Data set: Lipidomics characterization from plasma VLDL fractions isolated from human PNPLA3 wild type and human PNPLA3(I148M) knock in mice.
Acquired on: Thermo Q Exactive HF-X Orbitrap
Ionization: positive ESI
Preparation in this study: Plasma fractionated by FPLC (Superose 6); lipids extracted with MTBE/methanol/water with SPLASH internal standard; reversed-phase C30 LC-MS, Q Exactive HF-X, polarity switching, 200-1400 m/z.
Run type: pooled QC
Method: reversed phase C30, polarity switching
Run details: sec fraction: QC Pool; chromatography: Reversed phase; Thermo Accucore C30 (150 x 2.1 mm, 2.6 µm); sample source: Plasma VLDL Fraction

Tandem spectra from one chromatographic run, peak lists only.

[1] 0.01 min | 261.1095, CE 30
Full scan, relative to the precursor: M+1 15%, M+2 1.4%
103.960 3
194.959 3
211.963 8
211.976 21
261.109 100

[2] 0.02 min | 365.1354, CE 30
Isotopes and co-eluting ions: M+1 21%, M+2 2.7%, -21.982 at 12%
51.000 9
80.031 7
88.994 8
122.064 7
152.136 9
172.874 7
210.932 100
287.782 8
288.681 9
365.135 52

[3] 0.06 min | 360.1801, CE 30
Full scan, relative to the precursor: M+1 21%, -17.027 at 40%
142.935 12
160.821 14
163.075 57
170.831 13
176.138 12
194.180 13
211.800 26
211.812 100
318.941 16

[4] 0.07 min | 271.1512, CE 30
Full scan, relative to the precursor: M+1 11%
104.015 13
124.866 12
211.986 100
271.151 71

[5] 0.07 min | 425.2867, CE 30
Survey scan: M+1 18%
89.060 24
130.860 13
161.097 13
200.222 12
270.779 13
329.293 13
425.287 100

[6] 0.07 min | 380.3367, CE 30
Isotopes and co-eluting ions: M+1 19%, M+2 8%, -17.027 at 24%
89.060 100
124.914 42
126.066 49
133.086 66
149.028 42
160.131 55
224.200 47
251.805 44
341.056 50
357.768 44

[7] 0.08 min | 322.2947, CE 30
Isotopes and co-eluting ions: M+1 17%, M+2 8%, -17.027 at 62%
80.910 37
89.060 100
106.861 44
142.861 41
151.096 70
197.252 39
221.124 37
237.858 39
273.866 39
277.188 44

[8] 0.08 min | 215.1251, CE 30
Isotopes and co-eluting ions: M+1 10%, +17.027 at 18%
74.094 7
96.020 8
164.909 8
203.115 8
215.125 100

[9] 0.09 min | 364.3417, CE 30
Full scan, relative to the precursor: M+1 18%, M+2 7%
89.060 100
117.031 30
151.096 31
162.000 30
165.182 28
199.199 28
216.150 28
273.341 32

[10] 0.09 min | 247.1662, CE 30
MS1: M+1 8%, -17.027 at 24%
72.999 7
124.087 100
171.079 6
194.772 6
214.006 12
214.017 36

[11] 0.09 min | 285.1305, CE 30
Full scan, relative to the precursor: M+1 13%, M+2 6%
87.886 50
97.076 84
143.896 58
195.844 56
197.874 67
243.083 88
265.723 64
285.130 100

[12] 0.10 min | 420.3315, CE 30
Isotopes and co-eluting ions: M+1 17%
88.104 18
119.894 19
123.018 20
161.892 22
171.138 100
174.850 21
180.091 24
325.650 24

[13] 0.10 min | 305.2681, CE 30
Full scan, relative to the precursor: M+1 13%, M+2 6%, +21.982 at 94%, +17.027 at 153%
56.085 11
89.060 23
95.998 11
112.891 11
113.847 12
142.059 12
188.936 14
206.902 13
211.884 100

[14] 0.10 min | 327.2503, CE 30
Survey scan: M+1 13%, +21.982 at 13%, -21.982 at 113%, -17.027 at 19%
63.054 16
89.060 47
90.882 20
116.890 18
133.086 37
246.039 23
327.250 100

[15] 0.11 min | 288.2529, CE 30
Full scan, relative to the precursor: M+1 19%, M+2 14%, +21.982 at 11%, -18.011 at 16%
77.968 32
85.065 29
92.904 29
98.009 28
116.071 54
123.130 31
198.872 30
211.756 71
288.253 100

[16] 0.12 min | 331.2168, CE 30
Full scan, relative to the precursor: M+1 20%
52.607 10
53.355 11
58.148 10
93.388 11
106.097 12
161.512 12
164.290 11
213.393 21
213.406 63
331.216 100

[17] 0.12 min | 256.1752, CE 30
88.076 38
89.060 97
111.108 34
133.086 58
157.179 32
174.069 100
204.839 37
227.843 34
253.955 39

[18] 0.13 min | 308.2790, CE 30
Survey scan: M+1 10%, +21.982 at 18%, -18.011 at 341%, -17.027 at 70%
62.946 74
89.060 100
161.825 68
161.837 85
176.016 73
210.152 80

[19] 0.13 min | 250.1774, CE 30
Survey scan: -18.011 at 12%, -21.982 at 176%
52.430 18
60.204 17
70.166 17
82.280 17
90.257 18
96.062 17
200.592 17
212.535 27
212.547 100
250.178 34

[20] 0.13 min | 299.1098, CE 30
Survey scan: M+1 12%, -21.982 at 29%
66.608 27
67.681 25
85.177 27
92.825 25
113.453 28
167.412 27
199.195 27
214.275 47
214.287 100
241.202 28

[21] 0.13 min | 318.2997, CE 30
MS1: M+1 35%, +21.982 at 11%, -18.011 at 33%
76.987 23
211.912 83
211.925 100
230.215 23
249.880 24
256.956 20
277.242 23
318.300 97

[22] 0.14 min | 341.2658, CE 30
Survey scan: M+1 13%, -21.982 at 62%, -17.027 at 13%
97.117 22
152.087 20
163.206 24
196.028 21
261.221 19
341.266 100

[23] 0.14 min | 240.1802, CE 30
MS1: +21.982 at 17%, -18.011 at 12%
152.808 95
154.079 98
161.830 100
212.196 98

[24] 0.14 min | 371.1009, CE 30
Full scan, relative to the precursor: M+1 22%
73.047 56
89.060 100
91.058 57
91.109 44
170.070 47
269.777 46
285.011 64
342.806 45

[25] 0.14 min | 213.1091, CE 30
88.076 62
109.949 38
109.972 39
131.158 44
213.111 100

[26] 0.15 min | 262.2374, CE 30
90.977 20
210.966 45
210.975 100
210.989 79
214.217 22
262.237 70

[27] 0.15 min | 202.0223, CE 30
58.990 12
76.032 16
76.040 13
92.000 13
179.006 100
202.022 19

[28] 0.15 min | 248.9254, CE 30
74.095 21
78.927 17
88.105 20
171.956 20
202.894 76
214.269 26
225.909 100
244.118 26

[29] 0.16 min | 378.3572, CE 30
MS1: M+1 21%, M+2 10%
52.223 14
85.661 14
153.785 15
212.756 100
220.990 17
232.483 15
302.552 23
302.569 19
337.105 25

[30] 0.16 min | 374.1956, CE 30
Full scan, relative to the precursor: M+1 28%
130.912 15
155.010 14
161.832 17
163.075 18
175.039 19
184.978 17
212.221 100

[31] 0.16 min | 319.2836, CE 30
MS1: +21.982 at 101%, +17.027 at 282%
89.060 97
117.855 100
214.034 100

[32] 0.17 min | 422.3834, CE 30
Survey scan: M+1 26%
53.927 90
101.064 87
260.925 100
311.387 98

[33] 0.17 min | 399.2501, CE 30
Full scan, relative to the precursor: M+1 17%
50.916 72
76.998 82
77.984 84
119.972 75
144.907 78
162.878 80
162.955 81
172.055 79
196.078 100
213.189 78

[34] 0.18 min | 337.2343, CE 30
51.336 13
52.836 13
72.236 14
75.358 13
77.793 14
83.212 13
89.060 14
106.602 13
212.678 100
302.568 23

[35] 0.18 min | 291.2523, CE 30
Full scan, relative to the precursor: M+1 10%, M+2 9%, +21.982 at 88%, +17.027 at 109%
86.102 9
89.060 14
91.104 7
100.857 8
211.036 100

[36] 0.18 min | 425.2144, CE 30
111.854 90
147.126 88
200.151 86
272.784 100
338.188 85
359.395 86

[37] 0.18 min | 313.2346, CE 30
68.993 22
91.055 24
104.910 21
140.029 28
162.935 23
304.741 26
313.234 100

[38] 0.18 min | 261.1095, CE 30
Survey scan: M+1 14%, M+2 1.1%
92.954 3
161.839 4
211.972 29
261.109 100

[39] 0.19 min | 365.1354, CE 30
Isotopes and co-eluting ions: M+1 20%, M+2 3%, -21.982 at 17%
97.933 11
112.956 13
147.066 15
233.112 13
243.099 14
265.196 12
365.135 100

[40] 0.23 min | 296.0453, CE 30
82.067 94
104.061 100
169.052 93
194.800 91

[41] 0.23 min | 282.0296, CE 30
52.585 27
56.515 28
73.427 28
82.651 29
106.630 30
129.705 28
160.351 29
214.284 100
214.296 65
240.609 28

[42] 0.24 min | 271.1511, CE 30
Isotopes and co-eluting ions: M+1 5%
211.978 20
211.989 100
229.105 14
242.772 13
271.151 60

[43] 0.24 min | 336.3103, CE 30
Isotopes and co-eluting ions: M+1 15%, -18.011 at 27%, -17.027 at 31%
60.979 31
89.060 100
90.950 30
119.863 40
151.096 70
160.102 32
269.322 31

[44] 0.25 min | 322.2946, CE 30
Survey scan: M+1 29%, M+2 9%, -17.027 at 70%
81.900 32
89.060 100
122.996 30
172.790 36
237.079 36
289.722 35
297.198 33

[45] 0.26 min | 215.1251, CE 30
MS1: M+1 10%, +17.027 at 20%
53.919 9
58.061 8
62.061 9
87.029 9
201.081 8
203.047 10
205.972 9
212.999 53
215.125 100

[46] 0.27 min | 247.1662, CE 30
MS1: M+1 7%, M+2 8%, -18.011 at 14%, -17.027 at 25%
124.087 100
145.165 8
212.793 50
237.259 9

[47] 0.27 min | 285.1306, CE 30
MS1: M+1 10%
61.941 48
78.107 61
122.863 75
156.200 63
189.103 100
213.125 56
243.083 93
266.112 74
285.130 70

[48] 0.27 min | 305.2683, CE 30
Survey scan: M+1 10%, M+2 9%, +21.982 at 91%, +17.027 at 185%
57.071 12
64.888 12
71.086 12
89.060 26
211.885 100
290.359 12

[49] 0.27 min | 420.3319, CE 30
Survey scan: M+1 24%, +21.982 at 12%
63.944 12
97.076 14
153.067 19
171.137 100
209.993 13
248.732 15
265.263 17
283.090 14
298.858 16

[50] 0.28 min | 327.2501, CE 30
89.060 65
112.093 31
113.099 29
128.954 47
133.086 34
235.041 28
327.250 100

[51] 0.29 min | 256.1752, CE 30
89.060 100
133.086 87
163.874 26
174.069 72
213.775 90
213.788 75
243.232 27

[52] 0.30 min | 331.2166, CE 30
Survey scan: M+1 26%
61.078 13
123.969 12
150.911 13
214.126 67
300.301 17
331.216 100

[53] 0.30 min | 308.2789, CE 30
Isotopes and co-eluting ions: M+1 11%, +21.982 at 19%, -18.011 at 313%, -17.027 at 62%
55.801 18
89.060 20
119.254 23
119.908 22
236.805 24
302.553 100

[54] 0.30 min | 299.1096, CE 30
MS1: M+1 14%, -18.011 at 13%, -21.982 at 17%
53.034 10
77.956 11
133.971 9
147.109 10
212.042 100
240.133 11
299.110 32

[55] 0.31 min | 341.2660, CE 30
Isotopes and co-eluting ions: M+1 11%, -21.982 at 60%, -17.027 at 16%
52.045 17
105.089 19
142.999 19
147.902 19
214.244 100
245.873 18
310.741 23
341.265 78

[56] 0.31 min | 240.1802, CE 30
55.905 100
55.981 94
89.060 100
98.129 90
109.922 88
184.104 92
190.981 93
194.995 83
195.123 93
219.221 89

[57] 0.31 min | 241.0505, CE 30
53.081 28
61.942 30
92.894 37
111.897 34
148.042 33
177.008 100
193.035 33
241.051 81

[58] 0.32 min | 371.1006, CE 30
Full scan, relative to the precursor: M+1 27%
55.964 43
62.059 42
63.039 41
73.047 62
89.060 99
91.058 100
167.807 41
230.774 47
285.010 64

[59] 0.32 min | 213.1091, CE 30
82.068 42
88.076 49
124.024 44
130.017 58
153.089 49
162.993 100
190.145 41
202.177 49
203.014 42
213.112 94

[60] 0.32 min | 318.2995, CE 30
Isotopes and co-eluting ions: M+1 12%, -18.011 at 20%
66.038 27
100.112 25
108.862 25
116.150 24
164.980 25
176.963 25
186.899 24
232.050 26
256.225 27
318.300 100

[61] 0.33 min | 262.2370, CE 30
51.059 16
59.934 16
90.977 22
102.090 16
131.119 17
186.148 16
189.102 24
262.237 100

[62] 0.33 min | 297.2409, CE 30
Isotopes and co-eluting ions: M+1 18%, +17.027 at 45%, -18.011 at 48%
51.089 25
73.361 27
100.076 33
102.113 23
118.487 25
136.208 30
147.821 24
152.416 23
213.535 58
213.548 100

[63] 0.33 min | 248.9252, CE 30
110.969 28
149.107 32
181.013 31
202.893 100
207.059 37
225.910 95

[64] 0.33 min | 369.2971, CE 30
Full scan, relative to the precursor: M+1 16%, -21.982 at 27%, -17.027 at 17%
54.927 53
64.020 45
75.902 53
109.907 49
229.038 59
369.297 100

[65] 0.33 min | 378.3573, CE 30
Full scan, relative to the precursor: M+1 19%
93.100 86
136.001 84
221.242 87
259.774 86
360.903 100

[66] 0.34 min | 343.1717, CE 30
55.050 23
105.034 65
123.861 24
163.075 100
233.988 30
244.228 26

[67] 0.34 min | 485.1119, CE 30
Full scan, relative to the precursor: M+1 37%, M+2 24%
50.024 12
84.921 13
172.013 12
210.842 15
210.851 100
210.864 43
210.869 23
234.186 13
412.153 14
438.759 13

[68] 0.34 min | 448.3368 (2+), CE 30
89.060 28
108.086 29
126.083 29
133.086 35
163.812 28
214.290 100
214.302 61
261.025 32
302.566 35
592.613 29

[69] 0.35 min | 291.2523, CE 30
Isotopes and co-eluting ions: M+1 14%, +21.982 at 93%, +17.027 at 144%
89.060 100
90.972 57
142.141 55
249.045 54

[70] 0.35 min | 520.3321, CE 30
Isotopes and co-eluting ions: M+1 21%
83.886 20
86.995 20
89.060 33
93.962 23
129.861 21
133.085 36
213.094 100
213.107 45
371.993 24

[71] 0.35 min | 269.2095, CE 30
101.138 14
165.931 11
187.901 21
211.077 14
211.082 33
211.095 100

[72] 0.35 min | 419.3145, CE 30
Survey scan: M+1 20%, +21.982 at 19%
62.902 12
74.975 13
172.967 14
176.111 12
182.165 13
211.975 100

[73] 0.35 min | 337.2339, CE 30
72.913 72
85.886 100
112.896 84
113.078 68
124.142 85

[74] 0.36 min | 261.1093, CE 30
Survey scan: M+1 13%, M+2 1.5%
79.113 4
85.914 3
128.997 4
154.004 4
211.967 6
211.980 29
261.109 100

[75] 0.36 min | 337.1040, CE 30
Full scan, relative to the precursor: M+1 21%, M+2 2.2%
193.139 7
209.781 7
223.994 6
337.104 100

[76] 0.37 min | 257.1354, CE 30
84.875 55
135.865 53
149.030 58
189.901 50
257.135 100

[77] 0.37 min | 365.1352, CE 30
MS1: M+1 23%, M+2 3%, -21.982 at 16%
86.120 10
92.865 10
144.974 11
243.098 13
365.135 100

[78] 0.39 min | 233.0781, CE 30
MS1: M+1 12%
63.277 21
69.132 20
71.305 23
80.359 17
105.191 20
111.344 19
115.470 16
121.015 17
132.708 18
233.078 100

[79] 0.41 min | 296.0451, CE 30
79.875 88
94.095 85
128.104 85
158.125 80
168.864 84
228.269 100

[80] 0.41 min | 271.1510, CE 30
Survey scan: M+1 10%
74.901 18
117.070 16
118.871 19
146.130 16
221.238 18
229.105 22
242.228 22
271.151 100

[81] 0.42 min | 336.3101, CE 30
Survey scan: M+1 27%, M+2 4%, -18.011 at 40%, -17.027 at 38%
89.060 51
102.946 24
136.075 29
151.096 64
170.791 28
179.961 30
194.240 28
214.079 100
299.329 27

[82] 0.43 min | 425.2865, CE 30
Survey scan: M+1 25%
50.931 14
89.060 31
127.172 15
147.192 17
152.035 17
213.913 49
213.926 28
382.007 15
398.324 15
425.287 100

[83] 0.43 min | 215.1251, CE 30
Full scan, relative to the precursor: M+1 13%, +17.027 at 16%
61.933 11
134.933 9
161.890 9
161.898 10
190.203 9
196.136 9
215.125 100

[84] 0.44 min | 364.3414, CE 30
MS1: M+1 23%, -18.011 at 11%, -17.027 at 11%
89.060 100
101.059 35
116.027 31
137.934 32
151.097 41
201.218 34
234.772 29
360.171 38

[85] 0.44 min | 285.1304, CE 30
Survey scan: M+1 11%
87.008 58
97.076 94
109.006 61
192.774 59
243.084 79
285.132 100

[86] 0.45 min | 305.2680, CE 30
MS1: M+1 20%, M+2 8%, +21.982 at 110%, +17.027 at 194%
89.060 74
128.982 22
174.099 23
212.992 100
213.005 51
236.962 23
246.927 24
247.224 22
265.168 22
288.743 23

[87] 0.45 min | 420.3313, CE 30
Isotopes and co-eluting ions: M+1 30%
68.085 16
101.118 16
112.943 15
171.137 100
195.005 17
212.825 90
212.837 27
330.960 16
396.153 18

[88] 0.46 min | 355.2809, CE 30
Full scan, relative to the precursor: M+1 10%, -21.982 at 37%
95.906 19
211.868 20
212.118 100
276.199 17
344.294 18
355.280 83

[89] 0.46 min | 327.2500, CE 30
89.060 79
90.101 22
161.850 26
163.955 23
175.124 22
246.946 22
302.287 24
327.250 100

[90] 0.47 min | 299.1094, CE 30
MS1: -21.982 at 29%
68.008 77
71.049 100
94.937 84
103.046 94
172.200 83
200.957 84
296.119 99

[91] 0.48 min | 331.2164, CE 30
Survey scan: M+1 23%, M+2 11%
75.057 14
142.100 14
159.981 15
169.977 14
195.853 15
256.711 17
260.218 14
269.054 15
331.216 100

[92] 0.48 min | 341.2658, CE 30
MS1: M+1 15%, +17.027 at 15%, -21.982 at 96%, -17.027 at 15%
72.890 19
173.983 19
181.963 22
214.243 84
341.266 100

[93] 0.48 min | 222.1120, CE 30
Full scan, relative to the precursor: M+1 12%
62.051 11
178.122 34
212.229 100
222.112 35

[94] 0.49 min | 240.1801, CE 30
59.050 57
73.029 100
99.029 56
102.874 58
133.086 60
208.768 72

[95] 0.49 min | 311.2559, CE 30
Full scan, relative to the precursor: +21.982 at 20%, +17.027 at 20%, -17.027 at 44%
58.905 27
94.082 27
100.056 25
108.916 24
110.844 32
214.120 58
214.133 100
274.893 25
300.235 25

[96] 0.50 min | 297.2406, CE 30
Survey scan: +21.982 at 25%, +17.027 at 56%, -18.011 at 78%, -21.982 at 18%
56.896 20
67.047 21
67.069 22
213.241 100
232.929 30
264.077 22

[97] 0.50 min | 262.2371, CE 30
90.977 30
100.040 21
122.080 18
125.975 22
132.027 20
155.861 18
222.838 20
262.238 100

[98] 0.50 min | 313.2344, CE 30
53.974 25
91.055 45
101.114 25
114.896 25
140.830 30
256.003 27
313.235 100

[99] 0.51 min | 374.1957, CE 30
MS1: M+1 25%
58.960 100
112.985 80
166.804 74
284.319 80

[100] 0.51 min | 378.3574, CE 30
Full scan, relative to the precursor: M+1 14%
194.821 12
210.968 26
210.977 100
210.991 41
213.130 11
337.103 19

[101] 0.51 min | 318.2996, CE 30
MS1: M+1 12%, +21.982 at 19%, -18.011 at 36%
51.942 17
85.066 21
119.130 18
318.300 100

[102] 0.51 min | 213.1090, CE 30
86.966 49
88.076 83
88.938 51
161.059 55
162.992 100
203.863 54
213.110 73

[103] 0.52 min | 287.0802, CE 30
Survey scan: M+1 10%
55.259 8
88.712 9
109.270 8
110.019 8
131.733 9
159.494 9
177.067 48
210.700 100
210.712 16

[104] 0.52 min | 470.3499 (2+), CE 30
89.060 25
93.622 11
195.407 13
198.954 12
201.570 12
211.898 100
302.556 28
335.724 13
405.429 12
723.586 12

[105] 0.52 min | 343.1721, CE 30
82.976 27
105.034 92
129.132 33
161.875 30
163.075 100
211.165 26
236.100 30
241.067 34
343.172 41

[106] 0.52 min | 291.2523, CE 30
59.938 11
94.958 12
140.958 12
207.215 16
211.976 100
278.124 14

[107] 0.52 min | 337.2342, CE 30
127.085 85
168.082 85
213.126 100
271.269 96

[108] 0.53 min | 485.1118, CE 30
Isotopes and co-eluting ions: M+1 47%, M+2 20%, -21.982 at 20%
50.933 83
68.893 94
80.029 94
88.887 91
89.060 92
102.940 82
109.887 89
247.827 100
397.315 95

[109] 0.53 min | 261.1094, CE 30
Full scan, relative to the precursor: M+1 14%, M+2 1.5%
62.982 4
67.087 4
87.974 3
161.867 4
211.981 29
249.207 4
251.726 4
261.109 100

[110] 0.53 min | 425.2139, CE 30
82.046 64
89.060 100
109.876 70
382.802 87
405.229 87

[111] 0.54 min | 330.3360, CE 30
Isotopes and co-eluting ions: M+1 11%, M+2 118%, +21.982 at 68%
139.114 33
144.077 34
215.099 38
330.335 100

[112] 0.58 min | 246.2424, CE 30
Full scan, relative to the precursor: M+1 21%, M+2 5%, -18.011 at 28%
64.990 4
81.068 5
120.991 4
153.814 4
155.965 6
211.190 51
222.002 4
246.242 100

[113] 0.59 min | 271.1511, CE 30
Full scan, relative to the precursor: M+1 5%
64.944 11
72.000 13
77.871 11
84.040 12
142.892 12
180.942 13
214.133 52
221.070 16
221.103 11
271.151 100

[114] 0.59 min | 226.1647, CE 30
52.919 40
65.051 38
84.960 67
117.980 40
143.959 41
143.996 100
161.969 86
162.007 63
185.845 35
195.122 46

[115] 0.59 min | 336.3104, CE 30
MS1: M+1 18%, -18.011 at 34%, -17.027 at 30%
89.060 97
151.097 62
214.070 81
214.082 100
219.275 39

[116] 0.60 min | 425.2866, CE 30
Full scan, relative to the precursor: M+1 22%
114.133 12
212.113 87
212.126 28
351.688 12
372.942 15
390.305 14
401.234 14
403.015 15
404.298 13
425.287 100

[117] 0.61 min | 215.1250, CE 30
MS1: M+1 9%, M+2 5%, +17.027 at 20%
54.839 10
61.142 9
68.413 9
70.230 9
98.461 11
164.991 16
188.498 9
211.643 81
211.656 20
215.125 100

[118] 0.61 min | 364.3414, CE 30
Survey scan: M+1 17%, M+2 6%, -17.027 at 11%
89.060 21
123.928 15
151.096 15
208.901 13
212.033 19
212.039 30
212.051 100
286.957 14
312.844 16
359.795 14
